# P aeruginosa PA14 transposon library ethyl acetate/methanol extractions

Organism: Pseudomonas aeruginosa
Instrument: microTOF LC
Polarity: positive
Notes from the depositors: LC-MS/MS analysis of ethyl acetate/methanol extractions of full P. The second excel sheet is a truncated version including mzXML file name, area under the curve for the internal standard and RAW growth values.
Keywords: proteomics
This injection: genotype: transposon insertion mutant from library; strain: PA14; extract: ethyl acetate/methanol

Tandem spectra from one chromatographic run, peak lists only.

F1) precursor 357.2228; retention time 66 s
> 244.1311[999]
> 227.1051[220]
> 147.0746[196]
> 70.0654[146]
> 130.0489[84]
> 211.1456[67]
> 245.1347[62]
> 86.0982[58]
> 183.1563[49]
> 72.0793[38]
> 84.0835[35]
> 101.1036[34]
> 296.1143[34]
> 185.1658[33]
> 189.0895[32]
> 141.1013[31]
> 213.0951[30]
> 260.1085[28]
> 98.0570[27]
> 165.1391[27]
> 340.2132[27]
> 71.0710[26]

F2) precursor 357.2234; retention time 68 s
> 244.1322[999]
> 147.0801[209]
> 130.0514[181]
> 227.1036[126]
> 70.0654[114]
> 72.0848[105]
> 148.0712[77]
> 346.1057[67]
> 246.1457[55]
> 229.1547[52]
> 245.1388[52]
> 98.0635[51]
> 131.0507[50]
> 181.1033[46]
> 116.0724[45]
> 183.1506[45]
> 209.0947[45]
> 149.0779[42]
> 136.0817[40]
> 339.2007[40]
> 86.1003[37]
> 141.1091[35]

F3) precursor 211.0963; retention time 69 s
> 168.0686[999]
> 183.0906[482]
> 196.0669[203]
> 169.0696[114]
> 115.0583[104]
> 168.1674[71]
> 180.1182[68]
> 182.0825[63]
> 184.9666[61]
> 185.0707[61]
> 110.0746[56]
> 197.0652[56]
> 93.0421[53]
> 184.0921[51]
> 198.0818[48]

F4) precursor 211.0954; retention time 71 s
> 168.0679[999]
> 196.0614[560]
> 183.0939[473]
> 182.0821[334]
> 110.0724[201]
> 111.0730[192]
> 197.0654[155]
> 169.0725[152]
> 184.0917[148]
> 85.0447[90]
> 167.0612[90]
> 141.0634[84]
> 154.0762[84]
> 192.9478[77]
> 164.0187[74]
> 106.0526[59]

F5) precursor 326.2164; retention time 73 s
> 213.1229[999]
> 214.1234[270]
> 229.1483[165]
> 86.0974[149]
> 165.0978[143]
> 171.1140[108]
> 189.0277[101]
> 70.0696[98]
> 210.0905[98]
> 116.0720[92]
> 195.1051[92]
> 183.1468[86]
> 146.0269[82]
> 110.0809[76]
> 192.0897[76]
> 224.1107[76]
> 215.1185[67]
> 167.1599[63]
> 212.0909[63]
> 190.0326[48]

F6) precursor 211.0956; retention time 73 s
> 168.0691[999]
> 183.0885[674]
> 196.0627[299]
> 167.0610[136]
> 169.0690[123]
> 193.0716[104]
> 138.0336[95]
> 156.0683[95]
> 185.0700[91]
> 197.0663[91]
> 150.0869[88]
> 198.0812[88]
> 84.0775[79]
> 94.0590[79]
> 194.0470[79]
> 70.0696[66]
> 140.0506[63]
> 119.0506[60]

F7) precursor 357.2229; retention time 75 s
> 244.1299[999]
> 147.0762[479]
> 227.1035[197]
> 70.0644[119]
> 245.1310[119]
> 257.0435[101]
> 229.1582[95]
> 148.0908[92]
> 242.0323[88]
> 84.0426[86]
> 130.0509[86]
> 86.0987[70]
> 293.0835[66]
> 194.1361[64]
> 222.1305[56]
> 198.1352[55]
> 167.0859[53]
> 183.1537[53]
> 185.1656[53]
> 247.1362[53]
> 226.1576[51]
> 139.1019[49]

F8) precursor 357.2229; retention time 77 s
> 244.1333[999]
> 147.0789[273]
> 245.1319[224]
> 70.0685[211]
> 227.1053[155]
> 86.1002[147]
> 130.0489[147]
> 183.1503[139]
> 139.0870[111]
> 167.1108[111]
> 271.1824[106]
> 112.0763[103]
> 129.1022[100]
> 101.0651[95]
> 84.0426[88]
> 72.0793[85]
> 148.0832[85]
> 197.0626[85]
> 116.0739[82]
> 212.1192[82]
> 155.1622[80]
> 196.0861[77]

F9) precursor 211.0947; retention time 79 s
> 168.0694[999]
> 196.0638[779]
> 183.0953[362]
> 169.0717[354]
> 184.0991[271]
> 197.0692[197]
> 95.0571[157]
> 138.1265[157]
> 106.0462[122]
> 140.0509[122]
> 118.0307[110]
> 137.0723[94]
> 110.0545[90]
> 182.0737[90]
> 154.0685[83]

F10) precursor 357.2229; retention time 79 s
> 244.1287[999]
> 147.0788[607]
> 227.0999[223]
> 188.0654[162]
> 245.1314[122]
> 185.1659[89]
> 146.0580[82]
> 116.0723[77]
> 195.0789[77]
> 168.0680[73]
> 130.0540[68]
> 70.0644[66]
> 181.1031[66]
> 197.1229[66]
> 229.1585[66]
> 117.0770[63]
> 324.0214[63]
> 86.1002[61]
> 228.1080[59]
> 129.1023[52]

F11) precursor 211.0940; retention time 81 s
> 168.0687[999]
> 196.0661[272]
> 183.0932[132]
> 184.0964[94]
> 169.0770[93]
> 182.0777[76]
> 197.0679[73]
> 141.0510[54]
> 140.0507[46]
> 172.0576[44]
> 125.9924[33]

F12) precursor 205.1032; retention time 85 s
> 118.0659[999]
> 146.0613[711]
> 143.0718[677]
> 132.0815[435]
> 188.0727[424]
> 144.0796[422]
> 142.0656[409]
> 115.0564[404]
> 117.0603[359]
> 159.0934[266]
> 147.0631[205]
> 130.0639[197]
> 170.0535[162]
> 91.0553[158]
> 145.0890[99]
> 93.0543[82]
> 105.0636[80]
> 119.0732[80]
> 171.0601[80]
> 141.0484[69]
> 116.0550[67]
> 117.9706[63]

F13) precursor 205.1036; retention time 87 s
> 118.0666[999]
> 146.0597[942]
> 144.0805[524]
> 143.0730[368]
> 115.0565[323]
> 142.0674[268]
> 117.0610[238]
> 147.0630[218]
> 159.0933[212]
> 170.0612[193]
> 130.0639[159]
> 132.0810[149]
> 155.0620[142]
> 119.0696[109]
> 91.0561[86]
> 145.0814[86]
> 160.0980[76]
> 171.0728[73]
> 133.0841[72]
> 188.0772[67]
> 189.0721[60]
> 129.0626[53]

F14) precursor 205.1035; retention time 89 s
> 146.0602[999]
> 143.0738[767]
> 118.0657[751]
> 115.0563[521]
> 170.0617[389]
> 144.0790[361]
> 142.0661[345]
> 188.0670[268]
> 132.0792[224]
> 159.0905[161]
> 145.0837[159]
> 119.0735[145]
> 117.0596[141]
> 130.0686[105]
> 158.0813[95]
> 128.0539[91]
> 147.0628[91]
> 133.0865[85]
> 140.0430[79]
> 74.0623[75]
> 174.9792[73]
> 90.0415[71]

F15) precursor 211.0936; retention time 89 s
> 168.0681[999]
> 196.0646[266]
> 197.0676[161]
> 183.0927[108]
> 141.0556[82]
> 169.0683[74]
> 181.0769[70]
> 184.0972[61]
> 83.9782[52]
> 182.0795[50]
> 192.0631[42]
> 193.0803[41]
> 118.0581[39]
> 84.9623[32]

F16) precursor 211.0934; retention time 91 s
> 168.0679[999]
> 183.0900[365]
> 196.0656[196]
> 198.0723[77]
> 182.0778[65]
> 167.0711[56]
> 130.0670[41]
> 181.0783[41]
> 141.0481[39]
> 153.0808[39]
> 197.0817[39]
> 143.0613[36]
> 193.0805[35]
> 195.1764[33]

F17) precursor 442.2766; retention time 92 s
> 230.1132[999]
> 231.1210[168]
> 233.0632[148]
> 185.1608[129]
> 244.1253[123]
> 130.0598[109]
> 133.0572[92]
> 227.1074[92]
> 185.1029[90]
> 248.1391[87]
> 101.0714[73]
> 292.1129[73]
> 147.1018[67]
> 361.1104[67]
> 425.1062[64]
> 213.1599[62]
> 329.1814[53]

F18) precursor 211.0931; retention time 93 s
> 168.0708[999]
> 183.0907[620]
> 196.0627[617]
> 197.0650[370]
> 182.0889[226]
> 169.0711[162]
> 184.0966[159]
> 167.0578[132]
> 209.0945[108]
> 70.0644[105]
> 147.9359[84]
> 120.9851[75]
> 170.0238[66]
> 194.1186[57]

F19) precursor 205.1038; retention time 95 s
> 118.0665[999]
> 146.0619[741]
> 143.0747[443]
> 144.0807[301]
> 115.0550[273]
> 117.0608[264]
> 170.0631[180]
> 142.0667[179]
> 147.0626[162]
> 91.0560[122]
> 159.0936[103]
> 132.0824[96]
> 116.0597[83]
> 131.0720[82]
> 155.0607[77]
> 130.0659[73]
> 188.0709[73]
> 128.0514[53]
> 145.0861[47]
> 141.0635[37]
> 182.1770[34]
> 133.0869[33]

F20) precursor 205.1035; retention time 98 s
> 146.0606[999]
> 118.0673[973]
> 143.0730[736]
> 115.0553[469]
> 144.0796[402]
> 130.0664[381]
> 142.0645[358]
> 132.0809[236]
> 91.0557[223]
> 170.0604[184]
> 147.0637[175]
> 159.0946[170]
> 116.0625[159]
> 117.0609[147]
> 160.0804[125]
> 119.0673[124]
> 155.0583[114]
> 188.0720[103]
> 140.0510[98]
> 171.0561[95]
> 133.0870[83]
> 131.0871[80]

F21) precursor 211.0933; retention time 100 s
> 168.0685[999]
> 196.0631[411]
> 183.0910[233]
> 197.0690[148]
> 169.0744[127]
> 182.0832[112]
> 179.0587[45]
> 167.0586[38]
> 192.0649[31]
> 184.0929[27]
> 193.0763[26]
> 141.0503[24]
> 142.0614[23]

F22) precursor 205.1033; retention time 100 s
> 146.0616[999]
> 118.0670[945]
> 143.0736[937]
> 144.0823[840]
> 115.0587[473]
> 142.0617[473]
> 159.0902[432]
> 147.0640[395]
> 188.0724[368]
> 132.0812[330]
> 130.0648[279]
> 117.0576[269]
> 91.0538[231]
> 155.0613[210]
> 170.0746[166]
> 134.0591[153]
> 171.0673[118]
> 128.0614[102]
> 127.0535[99]
> 116.0614[89]
> 145.0735[89]
> 103.0548[86]

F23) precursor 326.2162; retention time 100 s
> 213.1253[999]
> 214.1245[155]
> 116.0739[147]
> 183.1539[140]
> 86.0942[102]
> 169.1272[76]
> 281.1709[76]
> 84.0426[74]
> 129.1022[71]
> 130.0672[71]
> 211.1917[67]
> 240.1520[64]
> 301.1258[64]
> 160.0915[52]

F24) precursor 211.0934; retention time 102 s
> 168.0686[999]
> 196.0633[424]
> 183.0926[349]
> 169.0734[103]
> 197.0681[89]
> 182.0855[45]
> 192.0675[39]
> 184.0912[32]
> 181.0764[24]
> 141.0559[20]

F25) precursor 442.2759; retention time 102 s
> 230.1146[999]
> 213.0910[171]
> 244.1271[127]
> 185.1617[109]
> 233.0684[106]
> 86.0973[65]
> 231.1187[65]
> 147.0765[60]
> 70.0696[52]
> 133.0605[46]
> 173.1280[38]
> 184.1057[37]
> 227.1077[32]
> 116.0697[31]
> 197.1346[25]
> 234.0705[23]
> 130.0527[22]
> 168.1175[22]

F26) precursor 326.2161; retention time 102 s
> 213.1245[999]
> 70.0664[287]
> 116.0704[276]
> 86.1001[210]
> 183.1526[174]
> 195.0876[108]
> 71.0710[102]
> 177.0769[102]
> 112.1032[88]
> 221.9977[83]
> 98.0633[80]
> 284.1394[77]
> 220.0267[75]
> 172.0410[69]
> 235.1212[69]
> 241.1507[69]
> 211.1547[66]
> 131.0723[61]
> 324.1589[61]
> 167.0943[58]

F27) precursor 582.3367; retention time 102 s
> 215.1403[999]
> 129.1030[709]
> 351.1695[388]
> 240.1302[319]
> 343.2347[224]
> 465.2469[211]
> 216.1413[177]
> 222.1179[169]
> 181.1373[148]
> 342.0496[129]
> 344.2325[116]
> 350.1725[108]
> 285.1611[105]
> 168.0844[103]
> 298.1468[97]
> 84.0426[95]
> 333.1601[95]
> 352.1619[95]
> 111.0932[92]
> 484.2410[90]
> 306.1573[82]
> 408.1935[82]

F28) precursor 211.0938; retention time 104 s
> 168.0693[999]
> 196.0642[429]
> 183.0925[405]
> 169.0731[110]
> 184.0941[86]
> 197.0663[67]
> 182.0833[49]
> 181.0769[26]
> 140.0440[25]

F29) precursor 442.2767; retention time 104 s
> 230.1149[999]
> 213.0893[239]
> 244.1313[235]
> 185.1671[118]
> 233.0713[107]
> 227.1022[99]
> 231.1147[86]
> 70.0653[82]
> 86.0988[69]
> 147.0747[64]
> 133.0625[61]
> 173.1325[41]
> 234.0730[30]
> 197.1350[29]
> 329.1871[25]
> 185.0988[25]
> 87.1026[23]
> 183.1504[21]
> 186.1713[21]

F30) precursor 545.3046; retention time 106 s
> 215.1397[999]
> 230.1143[668]
> 216.1420[494]
> 331.1641[136]
> 199.1043[131]
> 316.1836[112]
> 269.1215[105]
> 202.1180[102]
> 213.0901[100]
> 287.1316[98]
> 217.0839[85]
> 244.1428[77]
> 527.2830[77]
> 195.0762[74]
> 363.2707[67]
> 296.1146[64]
> 119.0808[62]
> 151.0847[62]
> 211.0717[61]
> 264.1231[61]
> 84.0486[59]
> 181.1085[59]

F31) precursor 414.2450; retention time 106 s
> 244.1274[999]
> 213.1219[522]
> 70.0657[252]
> 147.0775[154]
> 227.1035[119]
> 245.1299[111]
> 271.0977[108]
> 211.1643[106]
> 159.1174[100]
> 214.1398[100]
> 243.1380[92]
> 168.0764[89]
> 131.0433[84]
> 200.1116[84]
> 228.1139[81]
> 127.0825[76]
> 183.1238[76]
> 244.2371[73]
> 263.1295[73]
> 332.0799[73]
> 199.1148[70]
> 229.1491[70]

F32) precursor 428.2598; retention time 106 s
> 244.1306[999]
> 147.0776[240]
> 70.0627[171]
> 245.1283[125]
> 211.1458[118]
> 227.1081[115]
> 193.1076[113]
> 217.1207[111]
> 233.0718[106]
> 157.1342[88]
> 138.0967[81]
> 339.1328[81]
> 140.0770[76]
> 260.0985[76]
> 358.1861[76]
> 191.0846[74]
> 179.0846[69]
> 185.1227[69]
> 304.1536[67]
> 180.0754[65]
> 130.0491[62]
> 197.1320[58]

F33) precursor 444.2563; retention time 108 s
> 244.1301[999]
> 147.0794[390]
> 230.1135[282]
> 173.1324[221]
> 227.1022[139]
> 245.1291[139]
> 130.0562[125]
> 197.1306[73]
> 86.0981[70]
> 169.1326[55]
> 213.1032[51]
> 170.1393[48]
> 212.1075[45]
> 232.1110[45]
> 326.1747[43]
> 70.0659[42]
> 185.1659[41]
> 198.1265[41]
> 171.1144[37]
> 229.1422[37]
> 261.1273[33]
> 113.9737[31]

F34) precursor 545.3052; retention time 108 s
> 230.1147[999]
> 215.1399[900]
> 316.1899[321]
> 119.0821[236]
> 331.1622[164]
> 216.1453[137]
> 195.0817[127]
> 153.1042[105]
> 202.1186[85]
> 213.0916[84]
> 231.1188[79]
> 181.0966[77]
> 298.1820[72]
> 268.1262[69]
> 252.0953[66]
> 212.1048[65]
> 287.1405[64]
> 169.1357[59]
> 314.1404[48]
> 426.2249[47]
> 203.1015[45]
> 272.1562[45]

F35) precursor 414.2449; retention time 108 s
> 244.1296[999]
> 213.1244[428]
> 147.0770[409]
> 143.1182[123]
> 227.1122[101]
> 130.0509[86]
> 86.0987[80]
> 116.0743[74]
> 245.1336[48]
> 171.1418[45]
> 155.8220[44]
> 215.1378[42]
> 378.2680[41]
> 110.0745[39]
> 127.0537[39]
> 72.0794[38]
> 144.1219[37]
> 254.0990[37]
> 347.1021[35]
> 307.1175[34]
> 140.0811[33]
> 299.1274[33]

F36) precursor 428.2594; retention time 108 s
> 244.1307[999]
> 227.1041[168]
> 147.0775[131]
> 217.1166[112]
> 245.1360[104]
> 157.1317[101]
> 86.0995[92]
> 130.0513[78]
> 70.0642[71]
> 185.1272[66]
> 211.1501[63]
> 229.1532[63]
> 168.1259[41]
> 183.1431[41]
> 218.1023[40]
> 116.0654[39]
> 114.0894[37]
> 154.0764[37]
> 126.0570[36]
> 278.0695[36]
> 314.8170[36]
> 71.0764[35]

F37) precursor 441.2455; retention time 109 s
> 244.1297[999]
> 169.1353[361]
> 230.1129[281]
> 213.1245[270]
> 197.1288[253]
> 229.1572[213]
> 173.1280[158]
> 147.0733[142]
> 231.1039[130]
> 227.1011[125]
> 185.1659[108]
> 326.1845[107]
> 70.0679[95]
> 212.1136[93]
> 185.0878[88]
> 373.8799[80]
> 199.0844[63]
> 239.1359[63]
> 183.1426[57]
> 195.0700[57]
> 102.0544[55]
> 125.0713[55]

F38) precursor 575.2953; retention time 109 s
> 428.2141[999]
> 331.1610[525]
> 245.1236[234]
> 217.1293[231]
> 429.2167[178]
> 120.0843[161]
> 226.1223[154]
> 227.1252[149]
> 201.1279[137]
> 241.0816[130]
> 70.0644[120]
> 261.1465[108]
> 316.6971[108]
> 136.0742[99]
> 333.0096[99]
> 234.1099[96]
> 106.0528[91]
> 214.1222[87]
> 373.1900[87]
> 475.1516[87]
> 252.1418[82]
> 410.2053[82]

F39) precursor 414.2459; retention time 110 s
> 244.1309[999]
> 147.0788[320]
> 227.1051[105]
> 213.1277[80]
> 245.1349[74]
> 130.0494[49]
> 143.1209[48]
> 86.0965[44]
> 219.1122[39]
> 214.1239[34]
> 70.0659[34]
> 226.1227[22]
> 203.1007[21]

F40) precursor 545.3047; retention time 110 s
> 215.1412[999]
> 230.1169[890]
> 331.1668[239]
> 316.1838[201]
> 213.0896[189]
> 195.0752[179]
> 212.1102[166]
> 216.1440[143]
> 244.1330[138]
> 199.1075[133]
> 119.0812[132]
> 231.1194[125]
> 202.1192[122]
> 147.0765[116]
> 181.0992[89]
> 203.1238[82]
> 197.1317[81]
> 317.1962[78]
> 300.1725[71]
> 241.1606[68]
> 89.0646[65]
> 171.1155[62]

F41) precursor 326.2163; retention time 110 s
> 213.1237[999]
> 116.0712[239]
> 70.0644[189]
> 183.1488[172]
> 214.1223[143]
> 211.1454[110]
> 146.0294[94]
> 190.0372[83]
> 240.1421[58]
> 86.0979[51]
> 169.1273[51]
> 198.7998[51]
> 192.0229[48]
> 253.1141[48]
> 226.0331[46]
> 197.1295[45]
> 252.2225[45]
> 94.0653[43]
> 215.1376[43]
> 250.0004[43]
> 184.1523[42]
> 254.1597[42]

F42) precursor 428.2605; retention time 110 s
> 244.1305[999]
> 147.0761[429]
> 314.1697[389]
> 227.1076[310]
> 211.1396[211]
> 183.1520[193]
> 229.1583[193]
> 130.0516[178]
> 195.1054[144]
> 315.1841[135]
> 70.0674[113]
> 180.0751[113]
> 148.0754[107]
> 217.1253[107]
> 245.1254[104]
> 184.1523[98]
> 185.0876[98]
> 216.1391[98]
> 246.1281[98]
> 101.0746[95]
> 212.1314[95]
> 218.1251[95]

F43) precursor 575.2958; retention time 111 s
> 428.2119[999]
> 331.1575[536]
> 217.1344[490]
> 245.1292[345]
> 429.2176[256]
> 120.0827[220]
> 226.1202[218]
> 227.1089[191]
> 323.1736[156]
> 314.1399[145]
> 299.1271[142]
> 216.0987[127]
> 244.1242[127]
> 195.1054[116]
> 411.1867[111]
> 228.1294[109]
> 332.1699[109]
> 341.1747[105]
> 327.1841[91]
> 197.1297[89]
> 557.3020[87]
> 70.0632[82]

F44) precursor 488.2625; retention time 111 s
> 244.1284[999]
> 341.1812[891]
> 217.1334[839]
> 245.1336[462]
> 229.1507[441]
> 120.0829[362]
> 147.0716[328]
> 342.1981[189]
> 373.1670[146]
> 261.1234[134]
> 258.1138[127]
> 126.0569[120]
> 212.1129[115]
> 227.1002[115]
> 355.1582[103]
> 247.1290[101]
> 313.6641[98]
> 86.0973[96]
> 170.0985[93]
> 186.1297[91]
> 260.1289[91]
> 203.1007[89]

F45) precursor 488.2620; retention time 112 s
> 244.1318[999]
> 341.1852[710]
> 217.1356[569]
> 147.0766[532]
> 229.1561[526]
> 245.1266[313]
> 342.1801[226]
> 181.0964[159]
> 246.1353[139]
> 227.0950[133]
> 356.1382[117]
> 70.0678[115]
> 182.0470[111]
> 98.0634[102]
> 263.0571[98]
> 183.1481[91]
> 120.0802[89]
> 246.0456[87]
> 230.1227[85]
> 126.0571[76]
> 209.0973[74]
> 243.1348[74]

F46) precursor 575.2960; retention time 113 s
> 428.2143[999]
> 217.1317[661]
> 245.1283[508]
> 331.1621[464]
> 120.0854[267]
> 234.1069[218]
> 429.2237[205]
> 226.1225[153]
> 198.1198[135]
> 295.1830[126]
> 244.1310[124]
> 227.1077[122]
> 216.1047[114]
> 147.0756[112]
> 323.1772[110]
> 261.1171[102]
> 410.1927[97]
> 470.2288[93]
> 314.1354[91]
> 172.0663[87]
> 126.0524[85]
> 257.1156[85]

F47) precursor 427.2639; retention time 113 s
> 314.1697[999]
> 217.1187[903]
> 183.1504[484]
> 211.1430[235]
> 215.1343[189]
> 244.1291[187]
> 70.0674[177]
> 195.1109[124]
> 218.1246[114]
> 86.0971[101]
> 200.1258[96]
> 315.1678[93]
> 122.9845[91]
> 228.0504[88]
> 235.0919[88]
> 236.0314[88]
> 245.1266[83]
> 169.1306[81]
> 199.1148[78]
> 261.1256[78]
> 136.0742[73]
> 216.1394[73]

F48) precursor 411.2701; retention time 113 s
> 213.1256[999]
> 244.1296[814]
> 171.1484[265]
> 130.0562[113]
> 245.1266[107]
> 214.1287[98]
> 147.0777[89]
> 116.0724[70]
> 229.1587[63]
> 302.1226[44]
> 134.0520[42]
> 227.1056[42]
> 136.0742[41]
> 280.0929[39]
> 88.0331[36]
> 230.1439[36]
> 198.1199[34]
> 290.1126[34]
> 203.0919[33]
> 221.1061[33]
> 281.0431[32]
> 191.0845[31]

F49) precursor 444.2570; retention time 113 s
> 244.1317[999]
> 231.1008[400]
> 147.0756[280]
> 173.1297[129]
> 169.1358[115]
> 86.0947[108]
> 232.0930[103]
> 130.0456[99]
> 230.1174[76]
> 227.1028[74]
> 70.0584[65]
> 245.1231[65]
> 151.0768[58]
> 101.0652[55]
> 237.1098[55]
> 142.0875[52]
> 193.2405[52]
> 156.0768[50]
> 185.0879[50]
> 213.1192[50]
> 362.1902[49]
> 110.0947[47]

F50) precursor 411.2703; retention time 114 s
> 213.1252[999]
> 116.0722[153]
> 214.1273[129]
> 244.1293[90]
> 171.1498[76]
> 70.0657[64]
> 147.0741[32]
> 199.1471[29]
> 72.0832[24]
> 172.1415[24]
> 197.1301[22]
> 117.0771[21]

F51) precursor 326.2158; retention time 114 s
> 213.1263[999]
> 229.1586[222]
> 190.0340[192]
> 70.0698[177]
> 84.0836[90]
> 214.1296[85]
> 183.1450[82]
> 172.0366[65]
> 86.0943[62]
> 195.1056[62]
> 211.0901[59]
> 71.0603[53]
> 130.0528[51]
> 176.0861[51]
> 178.1304[50]
> 185.1746[50]
> 246.1255[50]
> 259.1124[50]
> 141.1090[48]
> 276.1740[48]
> 193.1429[47]
> 215.1416[47]

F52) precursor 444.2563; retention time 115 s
> 244.1311[999]
> 147.0804[255]
> 173.1264[169]
> 227.1059[148]
> 231.1011[136]
> 185.1630[128]
> 70.0645[104]
> 245.1251[97]
> 130.0505[91]
> 232.1110[77]
> 230.1198[70]
> 86.0982[68]
> 212.1008[59]
> 213.1278[59]
> 129.1023[52]
> 126.0828[49]
> 199.1057[47]
> 219.0730[47]
> 110.0678[46]
> 256.1250[46]
> 338.1238[46]
> 72.0794[44]

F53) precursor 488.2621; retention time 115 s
> 229.1545[999]
> 244.1290[812]
> 217.1345[765]
> 341.1840[761]
> 182.0461[596]
> 147.0742[334]
> 120.0801[287]
> 245.1303[283]
> 171.0764[206]
> 227.1079[173]
> 129.0675[171]
> 230.1554[163]
> 246.0464[144]
> 181.0974[120]
> 240.1029[120]
> 235.0846[112]
> 262.1313[108]
> 154.0726[106]
> 215.1406[106]
> 213.0952[104]
> 209.0945[100]
> 258.1078[96]

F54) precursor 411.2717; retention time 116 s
> 213.1253[999]
> 171.1507[104]
> 116.0740[101]
> 214.1275[91]
> 70.0667[76]

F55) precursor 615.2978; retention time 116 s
> 247.1130[999]
> 240.1362[185]
> 369.1772[146]
> 351.1649[122]
> 150.0583[116]
> 248.1168[97]
> 129.1028[87]
> 209.0977[70]
> 222.1261[54]
> 249.1068[48]
> 195.1159[46]
> 229.1612[43]
> 615.2921[43]
> 370.1818[40]
> 323.1725[39]
> 199.1065[39]
> 84.0788[37]
> 205.1012[36]
> 181.0922[35]
> 241.0868[34]
> 286.1433[34]
> 466.2289[31]

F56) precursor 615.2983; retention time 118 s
> 247.1127[999]
> 369.1808[242]
> 248.1145[134]
> 240.1324[133]
> 129.1032[130]
> 351.1676[127]
> 222.1271[126]
> 209.0913[119]
> 230.1183[108]
> 286.1413[86]
> 181.0959[82]
> 223.1129[63]
> 229.1552[62]
> 339.2034[47]
> 323.1723[44]
> 368.1606[43]
> 258.1118[43]
> 352.1730[41]
> 370.1849[39]
> 212.1104[37]
> 241.0968[37]
> 275.1333[37]

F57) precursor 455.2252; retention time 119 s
> 215.1392[999]
> 216.1428[181]
> 70.0629[162]
> 102.0544[109]
> 169.1358[106]
> 183.0471[96]
> 231.0926[74]
> 199.1778[72]
> 183.1536[67]
> 195.0804[64]
> 178.0880[63]
> 181.1033[59]
> 184.1180[59]
> 228.1178[59]
> 210.0889[58]
> 157.0977[55]
> 246.1127[55]
> 222.1405[53]
> 241.0850[53]
> 197.0694[51]
> 292.1367[51]
> 167.0817[48]

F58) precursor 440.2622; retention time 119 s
> 212.1051[999]
> 229.1561[346]
> 211.1431[335]
> 196.0663[316]
> 184.1110[309]
> 327.1681[277]
> 230.1187[260]
> 167.0875[229]
> 310.1385[221]
> 195.0750[175]
> 171.0798[162]
> 264.1356[156]
> 244.1563[130]
> 231.1216[119]
> 183.1501[115]
> 158.0659[112]
> 213.1028[108]
> 137.0799[106]
> 70.0645[104]
> 129.0734[91]
> 125.0643[89]
> 294.0998[89]

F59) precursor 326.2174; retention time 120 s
> 213.1252[999]
> 70.0652[220]
> 116.0716[175]
> 214.1255[108]
> 229.1577[107]
> 183.1494[93]
> 86.0979[73]
> 208.1098[63]
> 172.0438[37]
> 215.1451[33]
> 190.0351[30]
> 98.0635[27]
> 297.3446[27]
> 185.1298[26]
> 225.1366[26]
> 199.0520[25]
> 206.0826[24]
> 240.1230[24]
> 211.1494[23]
> 147.0228[22]
> 167.1194[22]
> 212.1568[22]

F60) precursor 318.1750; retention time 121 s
> 300.1729[999]
> 147.1166[444]
> 227.1171[401]
> 255.1196[361]
> 244.1693[278]
> 301.1684[272]
> 160.0780[214]
> 302.1783[187]
> 181.0995[182]
> 245.1357[179]
> 84.0487[134]
> 129.1060[121]
> 148.0641[121]
> 201.1167[121]
> 226.1583[121]
> 118.0586[114]
> 130.0778[111]
> 283.1487[106]
> 183.0559[103]
> 191.1316[103]
> 254.1579[101]
> 71.0658[96]

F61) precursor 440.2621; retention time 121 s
> 212.1052[999]
> 184.1102[380]
> 196.0635[320]
> 213.0907[313]
> 183.1508[303]
> 211.1451[303]
> 229.1544[289]
> 327.1678[264]
> 167.0793[253]
> 171.0795[203]
> 325.1854[174]
> 230.1149[161]
> 195.0788[142]
> 125.0736[128]
> 310.1472[124]
> 86.0985[119]
> 329.1807[113]
> 169.1360[86]
> 326.1935[80]
> 181.1013[77]
> 168.0866[75]
> 328.1580[75]

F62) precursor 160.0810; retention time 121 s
> 117.0582[999]
> 158.0580[264]
> 132.0773[206]
> 131.0726[196]
> 115.0544[180]
> 141.0562[153]
> 91.0487[132]
> 144.0470[132]
> 118.0725[127]
> 96.0542[122]
> 116.0450[122]
> 145.0509[116]
> 77.0430[100]

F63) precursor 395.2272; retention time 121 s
> 266.1291[999]
> 110.0759[671]
> 155.0918[517]
> 249.0982[354]
> 217.1166[308]
> 296.1697[212]
> 211.1460[186]
> 181.0984[171]
> 339.1990[163]
> 328.1360[154]
> 199.1060[151]
> 120.0826[148]
> 244.1596[148]
> 220.1218[145]
> 277.1991[134]
> 345.1682[134]
> 378.3678[134]
> 101.0718[131]
> 300.1761[128]
> 141.1092[122]
> 86.0970[116]
> 168.0931[116]
